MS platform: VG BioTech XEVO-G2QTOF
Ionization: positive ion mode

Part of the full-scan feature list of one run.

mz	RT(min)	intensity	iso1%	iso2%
98.988	1.93	1.2e2	-	-
111.007	1.94	2.4e2	-	-
98.983	1.94	2.1e2	-	-
114.969	1.94	1.4e2	-	-
393.984	1.94	1.2e2	-	-
476.118	1.94	3.8e2	-	-
166.085	1.94	2.2e2	-	-
341.137	1.94	1.9e2	-	-
260.105	1.94	1.5e2	-	-
163.042	1.94	1.4e2	-	-
154.967	1.94	1.3e2	-	-
184.984	1.95	2.5e2	-	-
186.071	1.95	1.9e2	-	-
127.040	1.95	1.7e2	-	-
318.122	1.95	1.3e2	-	-
143.960	1.95	1.2e2	-	-
335.941	1.95	3.4e2	-	-
284.095	1.95	1.8e2	-	-
263.956	1.95	1.6e2	-	-
307.081	1.95	2.2e2	-	-
171.994	1.95	2.0e2	-	-
140.106	1.95	1.9e2	-	-
201.953	1.95	1.3e2	-	-
145.051	1.96	1.2e2	-	-
232.099	1.96	1.4e2	-	-
279.097	1.96	1.3e2	-	-
478.110	1.96	1.3e2	-	-
265.155	1.96	1.3e2	-	-
237.088	1.97	2.8e2	-	-
287.981	1.97	1.3e2	-	-
116.052	1.97	3.3e2	-	-
130.046	1.97	2.8e2	-	-
229.153	1.97	2.0e2	-	-
75.026	1.97	1.4e2	-	-
182.981	1.98	2.3e2	-	-
146.060	1.98	1.8e2	-	-
253.126	1.98	1.8e2	-	-
477.121	1.98	1.7e2	-	-
230.991	1.98	1.7e2	-	-
199.988	1.98	1.5e2	-	-
